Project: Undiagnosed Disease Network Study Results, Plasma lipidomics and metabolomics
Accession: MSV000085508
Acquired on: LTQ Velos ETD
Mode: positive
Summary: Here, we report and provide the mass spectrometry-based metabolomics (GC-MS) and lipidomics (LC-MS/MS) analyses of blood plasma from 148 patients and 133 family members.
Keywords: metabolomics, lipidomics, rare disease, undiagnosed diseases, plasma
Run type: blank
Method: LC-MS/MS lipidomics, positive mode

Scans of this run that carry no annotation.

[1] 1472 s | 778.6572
731.5964/56;743.5662/999;760.5634/101;761.5854/204

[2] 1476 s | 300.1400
99.1118/206;152.1346/137;153.0309/143;154.1977/259;167.9505/171;179.1730/132;226.0677/376;236.2323/146;238.1723/249;254.1756/454
265.3018/328;266.2721/211;282.0603/686;283.1017/999

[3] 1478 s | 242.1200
106.0555/101;111.1417/158;156.1244/123;169.1636/130;181.0459/101;182.0617/999;182.9937/101;184.1257/102;200.0559/199;206.1359/96
214.2224/100;223.2185/132;224.1503/760;225.0488/354

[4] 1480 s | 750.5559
663.5499/439;665.3245/235;672.9530/190;687.4897/237;690.5501/334;691.6571/192;692.5269/533;714.0575/140;714.9635/190;715.6127/816
732.0668/595;732.7938/999;733.6881/686;741.6335/178

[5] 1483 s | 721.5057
97.1005/349;123.0414/831;195.0990/445;269.1317/420;311.1482/391;357.1479/925;371.1614/999;372.1659/573;469.1986/378;549.3157/421
571.0131/379;605.3732/683;624.1027/352;665.3367/344

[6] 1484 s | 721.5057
591.3228/121;594.5661/125;595.3926/127;633.2466/55;636.3686/106;647.2421/72;661.5474/277;663.4678/81;685.4390/181;686.5758/57
702.5874/109;703.6031/357;704.5684/214;721.4953/999

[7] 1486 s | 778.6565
731.4611/55;743.4547/999;760.7773/119;761.5536/175

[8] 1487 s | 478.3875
241.1094/180;297.2101/332;343.2315/180;347.3027/249;349.2263/315;393.0012/156;403.3813/172;404.2838/139;405.3399/328;418.1176/471
419.3343/416;420.2354/155;460.3468/999;461.2259/595

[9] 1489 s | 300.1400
144.0441/105;154.0778/192;159.0004/297;166.1032/141;173.1185/114;180.0280/106;183.1417/261;213.2062/167;226.1225/117;240.2434/323
241.1293/283;243.1038/157;256.1910/192;282.3073/999

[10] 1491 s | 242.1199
97.9766/95;142.0378/94;154.0152/51;156.1097/60;169.0820/238;172.1342/89;181.9944/999;182.9214/175;183.8911/82;196.1567/140
200.1039/221;214.2243/61;224.1567/836;225.1138/324

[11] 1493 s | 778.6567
731.4569/61;743.4742/999;760.5256/118;761.5109/210

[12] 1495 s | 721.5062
123.0416/999;181.0831/432;195.0981/425;211.0931/483;255.1216/388;329.1583/503;357.1465/717;371.1594/942;372.1648/422;469.1976/493
523.3337/349;549.3131/446;661.4326/448;667.4949/392

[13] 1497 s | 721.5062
563.3672/133;591.2553/144;594.5096/200;595.2468/295;633.3502/149;636.4354/136;661.4316/700;663.3945/135;685.3788/349;686.4034/221
694.6321/151;702.5812/264;703.5428/999;704.5599/520

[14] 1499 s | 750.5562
494.2686/154;507.4579/129;663.4330/248;665.2006/288;690.4606/589;691.3761/290;692.3679/423;693.2662/133;714.6564/207;715.4730/751
731.7524/313;732.5089/999;733.5295/704;742.1871/239

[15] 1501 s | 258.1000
126.1618/68;153.0706/83;170.0789/83;185.1876/65;198.2025/356;199.2457/233;201.1689/102;205.2282/69;212.2595/109;213.1917/138
216.1662/94;239.2213/80;240.2333/999;241.1958/923

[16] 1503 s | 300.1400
95.0189/106;110.0252/111;121.1158/203;123.0281/217;155.8524/108;194.8426/111;221.2046/122;240.2802/177;257.2792/206;258.2914/121
265.2640/256;272.1624/132;282.1791/884;283.1753/999

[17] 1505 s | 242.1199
98.0615/71;142.0368/73;169.0989/128;170.0397/69;181.0433/123;181.9585/999;182.9062/84;184.0806/175;192.9148/69;196.0916/193
200.0645/200;223.0923/89;224.0446/848;225.1586/371

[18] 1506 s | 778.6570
731.4335/65;743.4713/999;760.4927/94;761.4612/212

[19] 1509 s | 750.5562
209.9290/837;219.7645/993;260.0228/890;556.4600/999;587.4609/905;648.0451/897

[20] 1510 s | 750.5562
579.5219/109;614.3489/121;663.4498/193;665.3554/141;674.5284/103;687.6509/127;690.6000/301;691.4623/138;692.4130/283;714.2982/354
715.5278/576;732.4583/999;733.6437/408;741.2251/119

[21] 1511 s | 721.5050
123.0412/615;181.0847/462;197.0783/589;255.1210/321;308.2955/403;309.1721/338;371.1631/848;372.1682/468;385.1797/316;397.2735/999
469.1952/888;549.3147/340;595.3403/673;661.4362/516

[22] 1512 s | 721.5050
291.2161/78;397.1355/290;454.3796/91;591.2162/172;595.3331/495;636.2997/174;658.4446/73;661.2809/487;663.3745/141;685.2333/236
686.5777/77;702.5465/441;703.4968/999;704.5090/289

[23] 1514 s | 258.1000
139.0752/81;158.0111/78;169.2065/78;182.0057/52;184.1569/49;198.0865/313;200.0917/95;213.2073/63;223.0815/110;226.1827/49
230.1970/124;240.0692/590;241.0844/999;241.9145/61

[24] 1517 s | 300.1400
139.8582/57;143.1384/65;146.0779/66;152.0845/66;215.2576/62;226.1902/57;236.1375/74;240.1165/249;244.1223/193;246.2174/84
253.8363/61;258.3111/246;267.0866/90;283.1795/999

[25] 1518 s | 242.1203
155.1707/72;156.0931/49;164.1680/47;168.9650/161;170.0839/48;181.9846/999;183.0738/112;196.0573/106;197.1047/48;199.8619/376
205.2489/54;214.1656/58;224.0472/646;225.1345/231

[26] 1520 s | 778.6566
171.1190/134;193.0169/110;209.0136/124;221.0480/554;225.0062/189;237.0425/999;239.0588/587;253.0372/415;255.0522/155;257.2429/97
271.0464/139;386.8140/108;416.8455/97;728.2468/116

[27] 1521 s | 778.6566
731.4410/52;743.4493/999;760.5916/94;761.4924/195

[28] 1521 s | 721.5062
94.0014/173;123.0412/437;181.0830/256;195.0987/280;197.0784/273;343.0576/260;357.1475/318;371.1639/442;372.1637/262;397.2739/999
465.5103/172;469.1958/789;595.3331/871;661.4446/174

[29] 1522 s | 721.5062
373.2567/167;397.1850/683;595.3257/993;632.5045/131;636.5762/146;661.3242/821;662.2963/234;663.4514/231;675.5541/228;685.4660/231
702.7213/623;703.5698/999;704.5437/502;712.6496/136

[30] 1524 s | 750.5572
141.9875/670;156.0642/538;179.8082/630;224.7619/772;276.3017/666;357.1488/999;409.4541/690;476.4214/634;613.2608/734

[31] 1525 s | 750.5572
620.3393/180;663.4857/173;665.3528/266;690.3448/382;691.5447/179;692.4473/378;693.1836/140;704.6352/187;714.6154/378;715.6084/678
718.8164/138;731.7897/335;732.5712/999;733.4694/663

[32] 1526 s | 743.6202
123.1170/63;193.0168/206;209.0117/432;211.0277/101;221.0479/703;225.0064/203;227.0222/201;237.0428/999;239.0585/667;243.0172/104
253.0377/438;255.0526/155;271.0504/119;357.1441/62

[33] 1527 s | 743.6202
237.0833/137;461.2938/379;473.2623/999;479.2341/184;489.2310/281;491.3512/366;507.2519/162;683.6428/109;701.5417/214;713.4339/289
725.0240/272;725.6438/799;731.4923/151;743.6245/652

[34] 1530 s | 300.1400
152.9806/151;163.1900/249;208.1919/445;209.0532/428;211.8782/138;223.0987/230;227.9566/194;240.0041/437;244.9702/433;253.2449/138
258.0837/235;265.2146/158;282.1526/743;283.1236/999

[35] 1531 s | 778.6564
209.0117/182;221.0479/792;225.0077/209;227.0222/131;237.0425/999;239.0581/545;253.0373/403;255.0533/190;271.0484/185;288.0045/92
372.4118/90;454.7214/91;493.5861/81;573.4274/97

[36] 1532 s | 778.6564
731.4448/59;743.4853/999;760.6956/100;761.5486/187

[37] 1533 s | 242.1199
98.1121/58;138.0119/77;165.1887/96;169.0172/230;181.9971/999;183.0201/183;184.1615/117;185.1294/58;196.1458/113;200.0965/230
205.9342/119;223.1562/228;224.1970/553;225.2564/202

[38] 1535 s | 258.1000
95.0160/53;106.0327/53;146.1012/51;153.1261/100;200.1613/92;212.2044/247;213.1058/212;216.1631/97;216.8482/56;222.0750/114
230.1821/108;240.1647/534;241.0976/999;241.8255/142

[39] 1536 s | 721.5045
123.0415/129;137.0566/111;181.0828/114;195.0997/83;197.0771/133;343.0541/324;357.1478/82;371.1646/233;372.1669/111;373.1507/77
387.1332/73;397.2788/88;469.1957/999;595.3345/798

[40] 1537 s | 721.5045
397.3358/88;469.2868/121;531.2277/72;591.3918/92;595.3666/999;636.3596/98;647.4839/66;661.5485/283;663.4451/93;675.5654/85
685.5423/74;702.6918/226;703.6343/597;704.6664/181

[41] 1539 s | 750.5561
94.0498/967;162.0224/866;218.1563/999;243.8313/762;357.3527/859;418.5124/842;490.7604/938;545.7903/993;553.1386/927;661.3122/857

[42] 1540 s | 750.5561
437.3048/55;479.3744/64;507.5176/94;520.5501/51;663.6142/96;665.4295/69;687.3137/55;690.5308/133;691.4523/64;692.4401/108
715.4766/279;732.5829/342;733.5861/301;750.5663/999

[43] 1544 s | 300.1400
129.9425/166;147.1941/158;182.0160/168;187.0891/143;198.1838/268;202.1193/337;225.9188/245;239.9627/366;240.9500/157;244.8480/139
258.9267/191;265.2094/378;282.1035/774;283.2043/999

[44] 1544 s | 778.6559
209.0113/283;213.1677/115;221.0478/826;227.0217/122;237.0428/999;239.0585/605;243.0173/154;253.0375/489;255.0529/246;271.0442/179
407.7877/92;466.1415/109;491.3345/109;759.8741/91

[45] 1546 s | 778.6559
731.5055/61;742.9805/117;743.5969/999;760.5736/111;761.5325/237

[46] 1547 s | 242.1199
122.0604/150;124.9444/60;156.0884/52;169.0970/94;179.1817/48;182.0386/999;183.0471/185;184.0703/73;185.1490/45;196.1567/57
200.0554/126;206.1277/123;224.1135/710;225.0749/270

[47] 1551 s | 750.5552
108.1496/875;161.9394/852;219.7721/833;257.9502/976;388.1360/999;498.3070/926;570.4078/907;689.1212/835

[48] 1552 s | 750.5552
355.0616/137;479.4226/247;493.4055/306;507.4910/178;663.4601/496;665.3425/276;669.4219/196;687.5145/171;690.4871/330;692.2986/198
715.6540/776;731.7849/429;732.6402/999;733.4986/543

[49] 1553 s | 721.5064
123.0418/56;137.0571/45;181.0834/59;197.0770/52;255.1202/45;343.0545/373;371.1631/68;372.1653/45;375.1548/47;469.1956/855
549.3121/51;595.3353/999

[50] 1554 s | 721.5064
469.1492/119;595.3060/999;661.4888/86;702.5808/59;703.5933/132;704.5482/47

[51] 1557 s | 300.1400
81.1030/256;168.0695/357;175.7869/172;225.1299/180;226.1054/493;237.1322/486;238.0672/439;240.0329/830;241.0833/210;245.0949/209
247.1864/164;265.1849/310;282.0977/999;283.0755/739

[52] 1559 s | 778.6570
109.1000/83;192.8526/85;209.0122/229;221.0477/647;225.0069/161;227.0210/115;237.0429/999;239.0587/553;253.0378/435;255.0542/186
271.0493/142;311.6642/88;483.3355/78;634.2894/78

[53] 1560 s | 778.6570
731.6142/54;743.5430/999;760.7903/103;761.6019/192

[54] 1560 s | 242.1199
98.1213/88;113.9529/71;148.9466/56;166.0591/151;169.1161/268;181.9150/972;183.1706/189;184.0720/78;196.1175/121;200.1752/99
209.1958/64;214.0548/74;224.2250/999;225.2057/303

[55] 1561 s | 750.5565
93.0557/667;167.1623/730;253.9542/999;317.1935/747;381.8041/860;391.8314/920;495.2554/794;522.1310/805;685.0179/940;711.9568/789
745.4178/811

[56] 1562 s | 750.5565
507.3855/48;662.8135/66;665.0872/78;687.6737/91;690.5800/130;691.7443/64;692.4980/63;714.6608/70;715.6103/240;731.7111/66
732.6010/344;733.6265/310;741.7675/50;750.5525/999

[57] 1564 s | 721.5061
123.0416/102;255.1199/50;343.0552/335;371.1597/89;375.1491/46;469.1958/846;549.3098/54;595.3361/999

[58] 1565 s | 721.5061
469.2170/127;595.2899/999;596.3106/42;661.5900/102;702.6309/82;703.6020/167;704.6545/64;721.5110/398

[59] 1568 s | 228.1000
125.0819/92;128.0329/187;152.1721/107;155.0031/195;156.0975/131;170.0998/412;186.9405/201;188.0674/126;192.1766/379;193.2281/612
200.0488/137;208.9922/165;210.1591/999;211.1480/773

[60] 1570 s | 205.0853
104.0913/140;105.1078/85;145.1796/56;148.9600/999;164.0018/63

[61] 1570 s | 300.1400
109.0575/29;113.0587/115;123.9248/60;144.0956/52;147.1851/31;166.1849/30;169.8891/109;198.9032/90;237.1548/126;239.1936/48
240.2067/142;241.0477/74;246.1186/37;300.1358/999

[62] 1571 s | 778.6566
193.0152/83;209.0120/182;221.0480/890;225.0070/166;227.0232/137;237.0430/999;239.0586/525;243.0154/116;253.0380/546;255.0533/120
271.0478/221;290.7466/78;646.7264/72;763.3678/76

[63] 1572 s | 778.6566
731.5446/62;742.9528/160;743.5720/999;760.7668/127;761.5908/206

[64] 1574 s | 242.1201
98.0289/73;106.1250/73;156.0900/44;164.1239/46;169.1115/68;181.9450/999;183.0642/154;184.0243/112;195.0998/98;196.2137/131
200.1865/187;206.1989/94;224.1032/571;225.2043/263

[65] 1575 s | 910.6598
817.4442/7;831.5349/6;847.5024/10;863.5309/11;881.5709/6;891.9142/10;892.7839/14;910.6588/999

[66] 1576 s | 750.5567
97.1009/825;102.1279/906;118.1462/830;123.0406/999;130.1371/675;323.7791/779;356.7010/693;552.5735/816;690.5823/771

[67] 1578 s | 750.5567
620.4077/232;663.4630/382;665.2357/272;671.7330/148;689.9442/131;690.6304/499;692.4139/318;703.3864/198;714.8921/154;715.5257/683
730.9183/139;732.6282/999;733.6208/564;741.2947/283

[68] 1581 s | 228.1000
84.1105/155;112.0666/108;142.1689/125;168.0215/783;170.0868/825;175.0917/208;182.1422/493;186.1194/302;186.9615/551;187.9843/137
192.1406/728;193.1383/470;210.0899/999;211.0832/678

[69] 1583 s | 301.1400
123.0130/154;161.0812/188;163.0894/204;169.0946/137;177.1113/301;185.2374/141;238.1630/147;240.2069/785;242.1085/345;243.2476/255
259.0750/164;273.1774/180;277.1544/144;283.2622/999

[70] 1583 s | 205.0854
104.0882/156;105.0584/99;123.1541/45;135.0998/40;148.9294/999;163.9371/67;187.1104/159

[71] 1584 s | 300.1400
88.9486/218;114.0503/691;125.0267/126;189.0382/209;214.9853/204;225.0276/446;240.1183/335;241.2459/344;254.1050/340;258.1526/398
265.0946/148;272.1884/199;282.2134/491;283.2134/999

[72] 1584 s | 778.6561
193.0175/113;209.0114/179;221.0479/748;225.0061/147;227.0208/108;237.0429/999;239.0580/555;253.0376/535;255.0527/229;271.0485/174
507.4422/371;521.4589/158;533.4660/96;535.4755/124

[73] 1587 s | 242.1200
98.0463/93;101.9589/52;123.0297/66;166.1086/49;169.0866/145;181.9340/999;183.1054/244;184.1033/80;196.2316/110;199.9037/108
207.0273/79;223.2299/98;224.1718/682;225.1361/195

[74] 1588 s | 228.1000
120.9187/143;138.0182/126;168.1759/902;169.1067/717;170.0152/930;175.1558/172;182.2124/342;186.1518/524;186.9389/502;192.0971/667
193.2287/338;196.1887/141;210.1110/943;211.1015/999

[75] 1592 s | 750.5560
93.8658/641;113.0057/842;151.9942/820;217.8615/787;272.1885/716;290.1883/770;354.4207/984;581.6430/926;585.8688/887;586.7288/900
611.6567/837;677.0773/999

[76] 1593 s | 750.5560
338.4040/292;467.1255/148;663.4224/208;665.0955/291;665.7858/148;690.5339/466;692.5464/410;704.3371/134;714.5112/293;715.6688/877
732.0079/597;732.7040/999;733.6415/606;741.6509/164

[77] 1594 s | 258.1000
97.0330/74;128.1721/87;153.1460/71;176.1331/56;194.1370/57;198.1489/73;212.1590/117;213.1316/96;216.1882/142;223.1703/113
226.1866/72;239.9758/678;241.1395/999;241.8174/64

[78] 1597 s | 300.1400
70.0046/178;114.0040/146;150.9672/163;164.0955/141;170.0632/147;223.1025/153;239.9598/243;241.9775/102;245.2530/115;253.9641/339
257.0067/127;268.0944/133;282.0628/571;283.1534/999

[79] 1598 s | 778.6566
209.0106/201;221.0479/725;225.0073/111;227.0229/105;237.0429/999;239.0587/575;243.0160/67;253.0378/537;255.0539/201;271.0486/247
370.9259/65;491.3383/103;507.4437/152;519.4363/65

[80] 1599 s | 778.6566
731.4918/60;743.4775/999;760.7592/101;761.5645/166

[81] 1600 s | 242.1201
98.0018/69;113.0335/84;152.9792/74;155.0299/86;164.1315/133;169.1178/186;182.0184/999;182.9951/204;184.0592/94;196.1599/93
199.9018/368;205.9211/137;224.1379/693;225.1428/262

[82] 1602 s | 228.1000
114.0852/116;150.0976/107;168.1503/448;169.0988/242;169.9897/550;171.0879/165;182.1982/299;186.0902/381;187.0869/472;192.1875/593
193.1539/257;200.2245/224;210.2145/999;211.1040/530

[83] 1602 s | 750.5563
97.8565/728;251.8008/769;259.8078/670;312.2996/808;357.1588/828;371.1617/964;418.0662/863;426.0797/797;458.2234/709;471.2049/800
708.3081/999

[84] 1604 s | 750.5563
607.5785/172;648.2300/149;663.5627/373;664.6630/149;665.4419/279;687.8002/385;689.9196/170;690.8336/318;691.4695/193;692.4163/390
715.7533/520;732.0245/289;732.8845/999;733.6964/341

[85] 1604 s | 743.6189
180.9808/41;193.0166/175;209.0115/330;211.0267/64;221.0478/771;225.0063/183;227.0220/161;235.0269/44;237.0426/999;239.0582/638
243.0166/98;253.0376/515;255.0531/204;271.0481/227

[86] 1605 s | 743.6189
220.9863/85;236.9398/136;252.9735/81;461.2174/400;473.2080/897;479.1559/170;489.2030/351;491.2283/370;507.2302/159;683.5670/102
701.4958/135;713.5213/227;725.4669/999;731.5299/122

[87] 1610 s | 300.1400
106.0033/54;114.1090/193;154.0529/41;187.0641/104;196.0336/89;204.0327/72;223.0024/74;240.2072/203;242.1652/81;258.0402/54
282.2812/429;283.2430/999

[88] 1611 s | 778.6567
193.0183/113;209.0124/190;211.0287/90;221.0481/910;225.0061/119;227.0220/158;237.0428/999;239.0583/741;253.0374/622;255.0542/284
271.0480/233;315.7825/85;491.3387/124;525.6213/79

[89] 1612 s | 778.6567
731.4775/67;742.9492/173;743.5728/999;760.7094/115;761.5476/210

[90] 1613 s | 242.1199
98.1343/141;121.1063/79;140.1504/97;154.0543/79;169.1827/258;181.9904/999;183.1004/78;184.1591/88;196.2075/109;200.0511/213
206.1693/116;223.2147/156;224.1564/739;225.1189/531

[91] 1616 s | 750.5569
94.0720/620;215.1649/525;307.1353/605;396.9984/594;447.0305/607;551.3187/999;622.9053/624;685.0464/648;708.4464/553;711.1785/524
